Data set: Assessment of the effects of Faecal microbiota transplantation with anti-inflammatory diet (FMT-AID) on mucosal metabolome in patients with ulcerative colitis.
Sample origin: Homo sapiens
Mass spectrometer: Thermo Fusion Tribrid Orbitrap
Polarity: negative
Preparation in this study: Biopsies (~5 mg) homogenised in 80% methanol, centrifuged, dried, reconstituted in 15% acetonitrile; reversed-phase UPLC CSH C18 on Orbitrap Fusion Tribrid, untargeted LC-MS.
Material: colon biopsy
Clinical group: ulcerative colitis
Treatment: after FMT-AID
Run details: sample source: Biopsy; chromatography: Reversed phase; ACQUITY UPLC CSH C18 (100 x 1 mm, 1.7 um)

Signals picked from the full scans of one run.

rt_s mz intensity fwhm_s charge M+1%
446 91.013 3.8e4 20 - -
446 436.173 3.5e4 9 - -
446 845.888 3.5e4 7 - -
446 321.095 2.8e4 9 - -
446 678.840 1.7e4 7 - -
446 288.052 1.6e4 76 - -
446 497.203 1.6e4 7 - -
446 283.082 1.4e4 14 - -
446 443.251 1.3e4 12 - -
448 299.104 1.6e5 7 1 21
448 172.098 1.4e5 9 1 8
448 368.052 7.3e4 7 - -
448 372.214 4.3e4 9 - -
448 463.220 4.2e4 7 - -
448 344.219 2.6e4 9 - -
448 256.025 1.7e4 49 - -
448 392.165 1.5e4 7 - -
448 473.189 1.5e4 9 - -
449 186.114 1.3e5 9 1 12
449 211.061 1.1e5 9 - -
449 192.067 7.6e4 12 1 10
449 357.215 4.3e4 14 - -
449 121.066 2.8e4 7 - -
449 295.014 1.5e4 11 - -
449 314.172 1.4e4 7 - -
449 119.050 1.3e4 11 - -
449 162.056 1.2e4 46 - -
451 527.215 6.0e4 9 - -
451 233.043 5.9e4 12 - -
451 473.226 4.8e4 9 - -
451 275.104 3.3e4 11 - -
451 324.012 2.4e4 32 - -
451 429.236 1.8e4 21 - -
451 557.294 1.4e4 14 - -
451 714.359 1.4e4 7 - -
451 263.068 1.1e4 14 - -
451 612.774 1.0e4 7 - -
453 330.204 1.2e5 11 1 15
453 314.209 7.5e4 9 - -
453 300.193 7.2e4 16 1 18
